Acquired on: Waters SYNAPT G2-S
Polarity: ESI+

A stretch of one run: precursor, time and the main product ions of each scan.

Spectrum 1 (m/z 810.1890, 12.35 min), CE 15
{[116.1303,343]  [184.0744,999]  [208.1339,265]  [316.7649,250]  [385.9942,692]  [453.3816,291]  [461.2759,506]  [463.7672,281]  [465.9564,333]  [505.2881,385]  [546.0625,250]  [548.6424,312]  [662.8378,297]  [705.6802,291]  [708.7887,500]  [716.5930,302]  [727.4296,398]  [764.8005,411]  [764.8629,307]  [765.2656,276]  [768.4751,291]  [777.2853,884]  [781.9802,255]  [788.6929,375]  [799.3038,775]  [803.8098,390]  [804.2457,343]  [808.5216,406]}

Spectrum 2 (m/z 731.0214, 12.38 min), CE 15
{[329.1918,354]  [394.7713,788]  [401.7472,397]  [416.2618,633]  [447.2551,343]  [453.2776,999]  [464.0312,614]  [490.0520,540]  [507.5710,565]  [511.2855,496]  [513.3243,521]  [515.5386,354]  [528.6613,379]  [540.8210,602]  [552.0771,416]  [556.8427,391]  [597.1068,348]  [604.9593,447]  [608.9397,422]  [625.1954,379]  [635.8751,335]  [644.4023,354]  [650.9153,354]  [675.8897,354]  [689.4236,397]  [689.7641,447]  [698.1970,472]  [716.1149,354]}

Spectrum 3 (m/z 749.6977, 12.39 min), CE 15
{[89.0589,749]  [213.1138,424]  [236.1543,310]  [271.1519,469]  [372.2294,371]  [403.2466,303]  [445.2773,348]  [470.7572,325]  [480.2973,379]  [500.8038,583]  [538.6146,999]  [554.7490,772]  [563.1057,507]  [608.7095,500]  [611.3802,477]  [627.0328,447]  [636.4065,340]  [643.0103,424]  [654.8126,356]  [684.3910,711]  [698.7747,636]  [703.8486,333]  [714.4845,500]  [718.4550,779]  [731.4553,469]  [732.4738,583]  [733.1298,416]  [739.4673,741]}

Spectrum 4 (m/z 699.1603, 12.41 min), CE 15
{[115.0291,354]  [179.1188,386]  [205.0043,411]  [395.7332,367]  [404.3306,461]  [413.7507,443]  [417.7525,430]  [451.4962,360]  [474.2861,455]  [489.3009,531]  [490.8237,398]  [504.7024,677]  [505.7933,392]  [518.8171,512]  [522.4700,449]  [532.6555,367]  [540.5168,474]  [571.7417,506]  [578.5120,600]  [595.4542,436]  [645.7829,367]  [650.5390,607]  [653.1470,360]  [653.9907,999]  [664.8109,449]  [680.2383,613]  [684.9597,784]  [686.7755,519]}

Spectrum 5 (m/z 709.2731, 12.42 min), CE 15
{[89.0598,503]  [89.9683,496]  [368.2043,526]  [382.8897,511]  [431.2654,450]  [463.6749,618]  [477.2950,564]  [478.9714,381]  [489.7774,412]  [494.9754,404]  [496.8391,458]  [510.5625,412]  [511.3449,671]  [547.3630,689]  [548.3467,694]  [581.3719,999]  [588.0468,511]  [621.3784,823]  [630.5788,861]  [633.0510,671]  [638.2531,481]  [640.3954,465]  [648.3968,610]  [662.4685,618]  [669.0948,481]  [673.9160,427]  [683.0351,442]  [702.4400,945]}

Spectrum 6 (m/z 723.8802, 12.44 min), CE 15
{[300.1946,865]  [401.7485,483]  [421.9154,999]  [432.7657,865]  [492.8875,865]  [498.2737,574]  [507.1658,466]  [557.5754,649]  [558.2888,541]  [581.3618,466]  [599.3765,516]  [607.3589,500]  [610.3765,591]  [641.9951,508]  [643.8965,641]  [650.9160,749]  [657.4161,632]  [671.9249,524]  [676.0765,491]  [685.4803,766]  [688.6035,491]  [691.3894,491]  [703.9583,815]  [711.0298,582]  [712.4410,649]  [714.1337,657]  [715.9510,749]  [718.1299,641]}

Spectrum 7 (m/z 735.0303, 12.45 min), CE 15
{[179.0384,427]  [253.1563,486]  [322.3852,572]  [433.4786,394]  [480.4033,394]  [537.1318,519]  [539.1414,545]  [579.3503,552]  [589.1555,914]  [604.5719,565]  [605.1465,618]  [612.3593,618]  [615.3782,559]  [631.9884,401]  [640.7299,408]  [656.7613,440]  [657.6487,664]  [663.0952,480]  [667.4264,480]  [679.7667,624]  [689.0967,611]  [690.1147,500]  [704.8838,467]  [712.4357,493]  [715.2438,519]  [717.4688,394]  [723.8441,999]  [725.3207,572]}

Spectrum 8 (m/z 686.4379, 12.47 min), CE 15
{[59.0500,495]  [80.0755,669]  [222.8236,487]  [223.1420,537]  [279.0722,396]  [368.0240,372]  [386.2477,578]  [391.9558,396]  [414.7119,388]  [475.8387,446]  [481.9492,594]  [505.3069,405]  [556.3403,380]  [588.3643,884]  [596.1273,586]  [606.6245,446]  [612.3821,528]  [614.9485,628]  [630.4091,768]  [632.6661,413]  [637.9134,537]  [644.2894,363]  [647.8961,355]  [653.4177,999]  [656.0716,520]  [660.2374,776]  [665.3860,355]  [673.2793,569]}

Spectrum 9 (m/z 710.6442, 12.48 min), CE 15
{[190.8027,261]  [252.8344,282]  [278.8335,323]  [433.2676,251]  [459.9512,333]  [474.7847,246]  [543.3428,267]  [578.0276,267]  [608.8523,267]  [609.3902,256]  [615.7393,999]  [620.1945,333]  [620.7835,349]  [635.1147,446]  [636.9788,343]  [638.8844,272]  [644.6561,287]  [645.7614,313]  [647.8981,292]  [667.9292,313]  [676.1590,251]  [676.3188,261]  [684.9207,482]  [692.0225,430]  [693.5411,441]  [695.0300,328]  [706.5842,282]  [708.8578,430]}

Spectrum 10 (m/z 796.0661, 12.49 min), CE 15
{[173.1082,474]  [371.2446,949]  [412.7571,474]  [469.2900,483]  [474.8841,466]  [522.0896,400]  [543.6622,583]  [547.3446,558]  [564.3485,458]  [570.6981,716]  [580.6154,574]  [637.4067,583]  [647.8881,525]  [676.3040,574]  [687.0051,766]  [687.4168,574]  [704.9436,525]  [705.4288,416]  [705.8507,616]  [709.4299,508]  [725.8245,491]  [735.7946,724]  [765.0164,799]  [770.7750,882]  [774.7852,999]  [778.6857,425]  [782.7269,766]  [792.2445,425]}

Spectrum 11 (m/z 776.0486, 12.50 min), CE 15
{[343.2054,462]  [352.2087,375]  [414.0579,705]  [489.0232,918]  [537.3213,918]  [550.3328,331]  [578.6815,368]  [580.1241,368]  [592.3638,343]  [601.6904,400]  [612.3783,350]  [616.7080,337]  [651.9967,393]  [652.4826,631]  [654.1529,580]  [657.0538,368]  [677.1699,350]  [683.4294,393]  [691.7956,437]  [708.9275,999]  [722.9578,543]  [724.4489,837]  [735.6289,375]  [735.6595,531]  [750.1393,556]  [753.4907,356]  [765.8710,443]  [773.3378,368]}

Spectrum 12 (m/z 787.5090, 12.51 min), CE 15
{[184.0749,541]  [273.1892,390]  [464.6873,413]  [472.1943,481]  [524.9909,856]  [542.7382,623]  [548.8408,631]  [572.6652,383]  [573.4730,406]  [600.3697,661]  [624.1809,571]  [627.8954,743]  [642.4093,436]  [679.7462,421]  [681.8033,390]  [684.7571,436]  [685.0810,646]  [685.2968,894]  [688.3971,421]  [706.6267,518]  [713.9174,451]  [723.3388,383]  [730.9529,631]  [743.0031,999]  [755.2719,443]  [773.2940,811]  [777.5005,661]  [787.5021,488]}

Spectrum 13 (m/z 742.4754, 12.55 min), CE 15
{[145.1220,300]  [389.4705,469]  [450.4583,491]  [514.6584,404]  [526.6396,408]  [561.6799,500]  [619.5410,321]  [622.7192,365]  [633.7111,356]  [647.4064,326]  [655.9149,287]  [664.9303,330]  [673.5915,374]  [676.4427,500]  [679.0106,400]  [682.7942,638]  [697.8192,626]  [699.0213,890]  [708.6058,999]  [724.4490,421]  [727.3250,608]  [732.4795,417]  [733.9606,621]  [734.5626,421]  [735.8281,413]  [736.1995,547]  [738.8984,695]  [740.0325,417]}

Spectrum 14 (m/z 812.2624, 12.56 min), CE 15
{[89.0597,524]  [184.0739,431]  [423.2632,333]  [488.3093,306]  [508.3444,295]  [533.3249,322]  [559.2299,344]  [579.1558,338]  [590.3872,453]  [597.3511,388]  [598.6052,355]  [625.6326,317]  [697.4180,300]  [712.0383,999]  [712.4120,819]  [713.9366,328]  [718.7725,306]  [739.1452,317]  [768.1198,551]  [774.0369,371]  [775.9962,300]  [779.8312,300]  [790.7454,649]  [794.8832,819]  [796.8589,863]  [797.6674,497]  [806.0159,442]  [807.6947,328]}

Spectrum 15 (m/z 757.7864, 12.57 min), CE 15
{[287.1165,339]  [315.7972,999]  [387.2392,467]  [451.9410,448]  [528.6599,371]  [531.5482,378]  [539.0034,519]  [549.9175,589]  [592.7042,358]  [593.7557,506]  [601.5670,627]  [602.6923,442]  [615.3921,397]  [618.9290,378]  [630.8787,371]  [642.7994,794]  [675.0927,544]  [680.9274,358]  [696.4081,352]  [698.1655,435]  [708.4756,435]  [711.6060,461]  [723.1057,576]  [732.8099,525]  [743.2832,512]  [750.8189,371]  [753.2560,992]  [756.2729,768]}

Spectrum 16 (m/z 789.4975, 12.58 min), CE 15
{[243.8284,414]  [396.7339,464]  [420.2607,605]  [426.2523,713]  [453.7621,624]  [485.3005,426]  [485.7251,401]  [516.0707,388]  [517.1535,821]  [570.9400,846]  [571.8653,929]  [573.0288,636]  [599.1358,471]  [607.8927,407]  [610.7588,910]  [617.0320,516]  [624.8757,522]  [644.0377,859]  [654.4150,999]  [683.6691,719]  [690.4238,560]  [704.1129,420]  [728.0563,414]  [748.2549,407]  [749.2047,459]  [752.6733,827]  [773.0900,401]  [773.5004,554]}

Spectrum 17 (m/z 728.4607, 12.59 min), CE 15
{[159.1381,333]  [221.1832,268]  [398.9904,754]  [422.6581,264]  [439.0873,745]  [466.9510,476]  [508.3151,273]  [509.0813,601]  [509.3257,287]  [513.3034,271]  [536.3085,273]  [546.1305,268]  [554.1595,643]  [554.3204,282]  [555.0073,777]  [581.8700,259]  [591.0314,287]  [604.1661,647]  [605.1261,310]  [615.5605,347]  [661.4240,426]  [696.7414,356]  [702.4557,361]  [709.4398,537]  [715.9718,541]  [717.8436,264]  [721.4525,444]  [722.4571,999]}

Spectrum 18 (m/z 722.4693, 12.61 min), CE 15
{[179.1163,228]  [339.6958,208]  [425.9244,172]  [445.9371,161]  [451.7943,166]  [460.9427,175]  [466.8087,180]  [496.3144,178]  [549.3285,466]  [554.3440,205]  [562.0088,341]  [564.3380,185]  [610.0366,405]  [627.9782,258]  [655.0015,203]  [659.6357,225]  [664.7505,200]  [679.4183,280]  [689.0385,283]  [690.3325,183]  [697.3476,186]  [699.0984,311]  [703.6710,266]  [708.9415,272]  [709.0419,211]  [710.6050,178]  [718.5812,999]  [718.9530,375]}

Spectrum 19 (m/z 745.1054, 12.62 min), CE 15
{[172.1091,563]  [239.1409,479]  [360.8828,676]  [378.2448,556]  [399.2302,436]  [420.6615,605]  [431.2633,633]  [449.2595,661]  [498.6519,549]  [520.6183,528]  [543.3404,493]  [565.7464,718]  [597.6319,436]  [600.3641,436]  [608.8753,457]  [631.8771,542]  [634.9730,436]  [662.8342,999]  [672.3134,493]  [683.4001,605]  [704.8142,683]  [706.1592,500]  [714.1141,457]  [715.9591,457]  [717.1154,697]  [732.2676,549]  [736.2739,908]  [737.1900,732]}

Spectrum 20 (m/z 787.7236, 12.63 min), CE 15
{[429.9792,878]  [442.7742,415]  [575.3231,999]  [657.8009,768]  [667.4510,321]  [672.8009,405]  [681.4530,447]  [683.9258,725]  [690.7501,579]  [692.1285,326]  [693.1439,778]  [701.1132,405]  [710.0870,315]  [726.9419,442]  [727.2173,358]  [732.4572,363]  [733.1768,421]  [739.4740,394]  [742.2403,615]  [753.1574,615]  [756.0377,337]  [765.7516,326]  [766.3792,589]  [766.9780,673]  [774.9644,494]  [776.8954,536]  [783.4697,420]  [784.5019,463]}

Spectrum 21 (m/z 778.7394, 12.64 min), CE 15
{[191.1283,378]  [362.0393,686]  [408.2390,573]  [445.9299,443]  [488.0910,355]  [507.2433,514]  [524.7227,355]  [535.9896,485]  [560.5778,355]  [578.3617,538]  [606.1313,372]  [646.7188,420]  [658.4247,603]  [672.0294,703]  [677.6093,615]  [680.4295,999]  [690.7029,384]  [714.4548,443]  [716.8522,420]  [722.5881,692]  [725.4449,343]  [743.1342,372]  [748.3904,390]  [759.2686,396]  [767.4785,444]  [771.2425,420]  [771.8422,615]  [772.1621,378]}

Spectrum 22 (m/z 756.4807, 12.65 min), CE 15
{[184.0748,706]  [428.2568,690]  [475.1211,350]  [482.5582,382]  [493.9023,649]  [509.5623,507]  [512.8631,497]  [538.8228,466]  [572.5521,492]  [593.3588,413]  [611.1396,398]  [611.2301,413]  [630.3922,419]  [642.3843,371]  [671.6821,999]  [675.1030,350]  [675.3566,429]  [683.5759,555]  [684.1673,392]  [696.2816,460]  [696.9399,424]  [707.8864,638]  [734.2551,377]  [738.2563,523]  [743.5792,450]  [745.9694,398]  [749.2393,711]  [754.4501,408]}

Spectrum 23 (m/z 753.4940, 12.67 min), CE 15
{[104.8971,503]  [147.1026,610]  [487.7811,770]  [511.8344,466]  [531.2792,481]  [545.3478,666]  [582.3460,510]  [582.8578,503]  [607.3672,496]  [611.1935,621]  [619.9726,680]  [639.5966,844]  [645.6015,851]  [646.5592,621]  [650.7352,747]  [656.9052,533]  [690.9202,599]  [716.4365,629]  [719.5441,999]  [725.4503,807]  [728.7861,555]  [730.4843,496]  [731.4619,680]  [732.2000,473]  [734.9258,695]  [735.7698,525]  [744.4813,680]  [751.7264,629]}

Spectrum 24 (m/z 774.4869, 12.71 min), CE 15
{[252.1667,300]  [373.2116,399]  [423.5120,347]  [426.7475,462]  [430.0861,999]  [490.0591,352]  [524.3419,341]  [533.0314,329]  [562.3487,519]  [564.3135,473]  [570.7047,358]  [573.8588,375]  [583.3749,358]  [592.7608,375]  [597.6871,318]  [606.3876,410]  [611.0379,300]  [638.1866,370]  [665.1184,468]  [695.4102,473]  [704.4333,416]  [706.1855,323]  [731.2126,294]  [734.3127,375]  [740.2261,358]  [764.1328,364]  [768.9899,589]  [772.9021,699]}

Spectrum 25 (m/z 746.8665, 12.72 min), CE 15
{[227.1241,339]  [297.8529,315]  [373.2242,391]  [387.9102,368]  [418.7584,461]  [439.5161,356]  [461.0487,678]  [461.2626,327]  [463.2809,362]  [547.5980,380]  [573.0099,427]  [603.3609,374]  [606.3756,427]  [633.1008,783]  [640.0594,450]  [642.0487,421]  [662.4940,356]  [670.1918,660]  [691.4351,350]  [691.9995,642]  [705.9484,327]  [708.6010,999]  [721.0420,590]  [726.4595,421]  [734.4615,491]  [734.8457,333]  [743.7879,427]  [745.2084,467]}

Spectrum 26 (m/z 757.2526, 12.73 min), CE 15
{[186.1215,504]  [260.1608,458]  [405.7745,541]  [438.4798,651]  [503.3192,550]  [514.6657,422]  [515.3169,513]  [534.3388,477]  [547.8421,871]  [565.3439,532]  [580.3306,440]  [585.3848,559]  [606.3760,999]  [610.3763,586]  [615.3635,440]  [622.8762,596]  [626.4034,651]  [629.9352,467]  [654.6614,669]  [657.5504,467]  [688.8617,467]  [693.1238,513]  [693.4421,458]  [695.9084,431]  [734.7764,513]  [736.7904,504]  [746.9578,861]  [752.5839,651]}

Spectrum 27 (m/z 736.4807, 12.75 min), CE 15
{[133.0842,452]  [417.9214,532]  [461.2869,649]  [505.3088,879]  [533.5381,445]  [536.3384,999]  [552.2003,642]  [555.5866,605]  [556.3494,518]  [570.9484,707]  [612.3651,467]  [614.7215,503]  [620.7384,438]  [630.5511,649]  [631.2922,452]  [632.7820,518]  [650.4176,445]  [655.1574,481]  [672.9135,561]  [676.7518,860]  [682.8228,518]  [707.1077,561]  [711.2684,635]  [713.4255,605]  [714.9474,926]  [727.6417,737]  [734.0648,503]  [734.0954,853]}

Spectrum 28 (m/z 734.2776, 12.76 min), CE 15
{[66.9727,507]  [89.0587,511]  [122.9681,515]  [383.2251,912]  [412.4095,531]  [446.8859,587]  [449.2679,452]  [468.7776,650]  [512.8105,579]  [541.6147,729]  [542.3618,824]  [573.6807,452]  [594.3663,769]  [624.8970,476]  [626.9070,539]  [627.2067,571]  [635.5668,555]  [647.6405,674]  [656.4181,777]  [666.9108,547]  [686.4467,745]  [694.2045,547]  [714.1200,935]  [719.0477,729]  [724.0268,658]  [726.1246,999]  [726.8784,912]  [734.2756,468]}

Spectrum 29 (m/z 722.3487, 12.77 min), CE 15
{[129.0915,440]  [158.0948,455]  [187.1178,766]  [372.2327,523]  [378.8964,667]  [422.4177,508]  [465.9409,682]  [473.8254,606]  [478.3108,493]  [497.0593,523]  [504.2952,826]  [515.5710,614]  [527.3336,500]  [533.3261,999]  [554.3389,447]  [561.3674,440]  [562.6983,652]  [589.3990,447]  [597.8831,515]  [622.3828,508]  [625.1489,440]  [639.9079,508]  [665.0186,508]  [669.9059,500]  [686.4280,470]  [693.4579,470]  [697.8886,773]  [707.4150,485]}

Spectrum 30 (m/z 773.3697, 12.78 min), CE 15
{[123.9451,292]  [367.2260,382]  [410.2548,324]  [439.7579,308]  [466.2742,467]  [475.6909,324]  [491.2750,303]  [538.1286,478]  [587.0741,367]  [606.0467,467]  [626.5950,414]  [629.1928,675]  [655.9516,441]  [659.7959,377]  [670.4273,345]  [678.0807,478]  [703.4399,425]  [708.7934,335]  [728.6027,335]  [730.4349,441]  [735.0316,329]  [749.4785,335]  [752.4702,483]  [753.0705,553]  [755.1155,999]  [755.9504,494]  [761.1013,478]  [767.3536,441]}

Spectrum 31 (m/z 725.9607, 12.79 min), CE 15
{[172.1060,561]  [227.1284,495]  [315.1742,545]  [347.7286,495]  [402.9175,586]  [441.2700,685]  [471.2710,471]  [474.9666,751]  [475.2836,900]  [508.5738,743]  [539.3393,834]  [543.3410,528]  [563.0158,925]  [578.6863,487]  [578.7952,537]  [598.6263,487]  [615.3788,735]  [641.1697,495]  [655.8864,867]  [657.1746,561]  [663.6054,512]  [666.4214,520]  [668.2200,809]  [679.4196,694]  [716.4509,677]  [717.6354,503]  [718.3218,784]  [724.4387,999]}

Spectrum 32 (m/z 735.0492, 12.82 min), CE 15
{[89.0611,291]  [305.1841,343]  [337.1924,303]  [416.2527,291]  [422.5095,417]  [469.9737,371]  [480.2760,331]  [498.0354,474]  [518.3304,440]  [522.0977,594]  [553.9325,565]  [554.3441,314]  [579.3464,303]  [604.1185,462]  [620.8677,709]  [636.3931,343]  [659.2041,348]  [669.0634,519]  [670.2175,765]  [683.3928,491]  [695.0942,297]  [713.6611,428]  [713.9528,388]  [716.4427,314]  [716.9044,462]  [720.6544,833]  [722.0085,999]  [724.2873,457]}

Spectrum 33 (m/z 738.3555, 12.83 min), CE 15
{[239.8036,414]  [356.7628,449]  [390.2330,471]  [391.9070,571]  [446.2678,421]  [477.2938,542]  [484.0916,999]  [486.4977,742]  [514.5294,735]  [518.0835,492]  [520.3058,663]  [546.1654,642]  [566.0195,642]  [578.3599,492]  [595.1667,742]  [626.7208,449]  [627.0377,428]  [629.5991,742]  [633.6024,727]  [646.4167,506]  [651.5985,714]  [665.0759,771]  [676.0778,471]  [698.0239,599]  [709.7391,500]  [724.0170,942]  [724.3127,806]  [731.2120,514]}

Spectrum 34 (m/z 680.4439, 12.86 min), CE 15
{[122.9254,500]  [147.1008,426]  [258.8987,435]  [315.1939,555]  [381.2342,370]  [484.2936,296]  [491.2772,897]  [507.4258,351]  [509.3183,361]  [533.9978,379]  [542.6736,370]  [569.3515,351]  [578.3600,555]  [578.8403,389]  [587.6817,361]  [601.7142,694]  [607.3670,962]  [612.8919,296]  [622.3673,407]  [622.7256,472]  [636.4069,481]  [651.0672,943]  [656.4023,389]  [656.8069,305]  [667.9816,314]  [670.8881,472]  [672.4410,500]  [680.4351,999]}

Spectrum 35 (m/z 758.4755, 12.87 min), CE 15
{[184.0764,969]  [237.1411,336]  [303.9340,418]  [329.1904,318]  [372.7370,529]  [410.4808,634]  [465.0387,380]  [497.2835,358]  [519.3125,932]  [542.8268,320]  [545.9935,775]  [588.6088,343]  [592.3636,388]  [599.7252,619]  [614.4331,388]  [615.3749,485]  [617.3696,999]  [618.3561,388]  [624.8879,574]  [629.6461,597]  [655.4125,358]  [668.4210,529]  [668.7731,440]  [672.9190,373]  [690.0790,418]  [729.5922,320]  [738.4645,373]  [745.2312,440]}

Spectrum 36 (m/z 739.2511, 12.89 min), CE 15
{[111.8653,523]  [177.1104,547]  [177.9746,539]  [331.6929,999]  [422.2491,737]  [437.1335,697]  [475.4717,571]  [507.3088,911]  [521.1818,705]  [528.9715,539]  [559.5754,626]  [577.3691,761]  [600.1670,547]  [631.3968,856]  [664.5856,658]  [682.4388,563]  [690.0143,634]  [692.4334,729]  [693.6191,618]  [703.3752,642]  [711.2308,539]  [717.4415,595]  [719.1523,531]  [724.2753,579]  [727.1392,999]  [729.4445,705]  [730.1752,864]  [733.7858,587]}

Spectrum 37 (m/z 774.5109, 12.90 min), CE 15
{[431.2643,639]  [531.3377,428]  [539.8595,481]  [552.8257,481]  [556.3622,526]  [570.7522,579]  [619.3348,563]  [623.3278,961]  [634.7269,488]  [683.6740,593]  [687.4283,533]  [688.5153,909]  [704.5931,999]  [717.7876,639]  [724.1145,466]  [724.4498,556]  [734.6947,421]  [736.4644,421]  [737.4642,639]  [738.4690,473]  [739.4476,413]  [747.6587,503]  [749.7626,428]  [751.1033,714]  [752.8590,496]  [753.9667,421]  [762.3160,473]  [774.5124,473]}

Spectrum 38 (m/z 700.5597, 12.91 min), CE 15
{[68.0213,783]  [257.1362,711]  [271.1528,450]  [347.8847,549]  [371.2300,567]  [373.2140,468]  [401.0831,540]  [462.2845,999]  [479.0407,819]  [495.9586,513]  [500.3003,450]  [503.7072,531]  [513.8182,504]  [521.2975,531]  [563.6777,918]  [574.0575,540]  [581.3355,594]  [594.3597,522]  [643.6583,666]  [652.0483,585]  [660.7993,819]  [661.6646,522]  [667.9985,459]  [669.0522,738]  [670.9125,585]  [674.3962,531]  [686.7579,603]  [691.1870,693]}

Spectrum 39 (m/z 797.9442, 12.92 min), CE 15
{[387.2366,364]  [408.2594,377]  [435.9372,295]  [493.2977,691]  [495.2921,333]  [504.3076,434]  [534.6526,276]  [550.8262,289]  [563.8475,308]  [578.8547,339]  [592.3717,999]  [609.8585,358]  [629.3018,352]  [646.6957,484]  [655.7244,333]  [666.2051,377]  [687.8151,308]  [700.9364,446]  [706.4192,722]  [733.1187,333]  [738.4677,459]  [743.4199,490]  [754.9592,478]  [756.2633,855]  [763.4649,434]  [766.4857,283]  [772.1290,289]  [796.2614,295]}

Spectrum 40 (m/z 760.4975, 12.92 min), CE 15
{[89.0604,345]  [101.0589,475]  [262.9369,475]  [381.9014,489]  [485.1574,751]  [489.3034,434]  [494.0401,345]  [498.7843,317]  [513.7147,441]  [519.8177,345]  [533.9352,317]  [572.5520,523]  [600.3243,523]  [626.7101,351]  [636.7128,455]  [640.3912,351]  [651.4067,600]  [652.4151,999]  [674.0790,337]  [694.6215,427]  [695.4163,358]  [713.5936,434]  [730.6892,351]  [732.4545,813]  [732.8281,737]  [738.8862,345]  [756.4602,365]  [758.5098,551]}

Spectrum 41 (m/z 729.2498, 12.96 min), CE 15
{[147.1013,594]  [342.1162,610]  [435.8242,547]  [438.2529,599]  [490.4090,547]  [518.7225,873]  [519.3190,547]  [534.3066,999]  [537.5894,536]  [538.1746,736]  [543.4997,957]  [562.7144,747]  [563.5875,641]  [568.9971,621]  [604.3596,683]  [609.6940,652]  [644.0980,820]  [644.7914,988]  [647.3844,926]  [659.4073,599]  [678.2275,557]  [679.4122,683]  [682.8344,547]  [697.4407,631]  [700.9446,631]  [714.1616,621]  [715.8399,652]  [727.4312,610]}

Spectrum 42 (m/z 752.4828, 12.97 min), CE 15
{[415.9268,999]  [423.4104,395]  [445.2285,381]  [513.3140,467]  [519.3176,704]  [519.3411,367]  [521.5784,510]  [549.3057,467]  [568.1736,712]  [625.8651,395]  [629.6569,841]  [630.3765,410]  [654.0625,374]  [654.7330,604]  [670.4216,841]  [681.4214,510]  [695.4190,367]  [725.7804,367]  [728.5204,539]  [732.1135,560]  [735.1134,403]  [739.7775,374]  [740.1617,439]  [740.3055,539]  [741.0732,733]  [742.4431,588]  [744.8568,503]  [745.7147,374]}

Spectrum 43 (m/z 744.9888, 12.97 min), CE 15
{[187.0941,489]  [223.1464,719]  [318.6969,690]  [396.2515,439]  [419.2480,568]  [534.9173,589]  [549.0825,539]  [560.8415,582]  [568.3458,467]  [578.3481,489]  [587.0164,719]  [597.7294,755]  [631.5692,740]  [638.7304,568]  [639.1875,798]  [646.7358,705]  [666.1477,518]  [675.8865,446]  [676.9108,683]  [683.1780,525]  [716.9185,460]  [719.1829,546]  [727.4470,575]  [729.9343,661]  [731.0781,668]  [734.5735,611]  [736.6913,582]  [739.4563,999]}

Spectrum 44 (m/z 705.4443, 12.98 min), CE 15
{[89.0608,423]  [177.1112,432]  [236.9322,415]  [352.2115,372]  [383.2383,533]  [406.9195,999]  [421.2349,372]  [438.5039,517]  [440.0705,821]  [457.2865,754]  [465.0484,525]  [470.7680,372]  [475.8614,398]  [484.4814,457]  [542.6692,508]  [543.6682,432]  [549.0175,381]  [558.6749,449]  [572.8622,381]  [620.9840,483]  [624.6378,711]  [628.8423,500]  [655.6213,779]  [661.1583,728]  [671.9204,457]  [701.2394,787]  [701.4059,390]  [703.4506,415]}

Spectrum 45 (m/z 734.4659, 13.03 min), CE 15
{[92.0893,589]  [158.0935,615]  [182.1701,589]  [209.7738,579]  [301.0292,579]  [362.9290,722]  [369.2103,624]  [416.7439,972]  [527.3303,856]  [530.5827,713]  [535.3352,660]  [563.1423,784]  [583.9955,838]  [590.5201,597]  [595.1455,981]  [599.5422,713]  [636.4099,794]  [659.4062,633]  [679.8796,776]  [680.1804,633]  [685.4211,597]  [686.6780,829]  [692.7589,731]  [697.0385,633]  [711.1176,731]  [724.9612,749]  [726.6990,999]  [728.4912,606]}

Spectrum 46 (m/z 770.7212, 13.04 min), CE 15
{[258.7613,341]  [443.6624,393]  [447.2454,385]  [466.2793,630]  [475.2937,645]  [479.9173,600]  [506.4793,385]  [528.3217,786]  [538.0601,378]  [542.5214,852]  [568.7177,489]  [577.3377,326]  [579.0132,489]  [629.5916,608]  [638.7479,378]  [670.9171,489]  [685.9305,356]  [691.8269,348]  [693.8319,326]  [705.5933,408]  [706.1896,408]  [707.8981,667]  [713.1527,999]  [724.4271,408]  [727.4532,363]  [740.3802,511]  [757.2003,763]  [768.4958,326]}

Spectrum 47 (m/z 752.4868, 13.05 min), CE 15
{[89.0606,360]  [157.1001,488]  [320.6989,777]  [431.2671,503]  [445.2747,607]  [459.7818,422]  [478.8024,370]  [513.2911,999]  [531.5684,392]  [547.8524,429]  [548.3452,385]  [553.8608,555]  [560.0951,525]  [563.5875,733]  [568.4763,584]  [572.6733,429]  [584.3560,429]  [588.3264,363]  [610.8719,385]  [648.6210,363]  [659.3947,355]  [671.0132,407]  [690.4286,584]  [694.4319,488]  [713.2399,407]  [729.2939,555]  [734.5143,363]  [752.4875,592]}

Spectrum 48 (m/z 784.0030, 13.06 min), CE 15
{[374.9665,346]  [403.2265,307]  [406.9214,301]  [408.7419,335]  [493.3050,375]  [497.7831,630]  [501.2519,312]  [515.3478,346]  [572.5948,369]  [621.0497,437]  [632.3922,676]  [639.4018,392]  [645.4733,358]  [663.4322,874]  [669.3897,351]  [681.4106,323]  [694.2747,312]  [699.7517,323]  [708.4186,602]  [709.3524,307]  [717.3508,318]  [727.8601,420]  [730.9543,369]  [752.4938,358]  [763.5323,375]  [764.5822,999]  [778.7505,380]  [779.2375,301]}

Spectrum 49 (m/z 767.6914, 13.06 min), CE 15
{[89.0609,418]  [133.0881,295]  [229.0863,305]  [400.2787,241]  [453.2769,512]  [467.2914,472]  [484.2140,999]  [487.5087,280]  [488.8171,256]  [520.3074,428]  [533.3197,271]  [542.1436,231]  [545.3221,246]  [550.7054,271]  [553.6758,300]  [565.3428,231]  [570.9952,271]  [596.7159,305]  [626.3878,935]  [627.0510,271]  [675.0792,428]  [690.8463,236]  [696.6183,502]  [702.4078,295]  [710.4882,280]  [729.1425,256]  [740.4576,502]  [753.4742,251]}

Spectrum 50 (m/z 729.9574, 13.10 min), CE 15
{[223.1427,273]  [288.1905,294]  [358.7256,421]  [419.2386,337]  [432.2621,300]  [496.4363,431]  [548.0892,273]  [549.3393,426]  [606.7914,458]  [615.8860,410]  [626.3711,394]  [627.8270,999]  [628.5665,484]  [635.7981,305]  [644.0759,405]  [646.4135,284]  [648.2099,447]  [650.3903,331]  [651.3992,273]  [652.3798,379]  [678.9333,647]  [685.8063,326]  [688.4268,400]  [693.9569,326]  [708.5728,505]  [709.0981,594]  [714.8795,568]  [721.7995,300]}

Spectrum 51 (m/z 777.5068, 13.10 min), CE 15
{[181.8316,397]  [363.8726,496]  [374.7335,354]  [379.4542,559]  [401.2478,341]  [425.1105,999]  [439.0105,391]  [460.9249,552]  [476.2805,515]  [513.3139,546]  [518.9246,949]  [525.3066,348]  [534.0063,329]  [541.3110,316]  [554.3393,720]  [556.3407,428]  [559.4289,440]  [577.5951,348]  [593.9807,515]  [617.3876,422]  [729.4686,323]  [731.2070,422]  [731.4467,440]  [732.9767,645]  [737.9600,372]  [755.9224,453]  [772.2263,627]  [774.4918,391]}
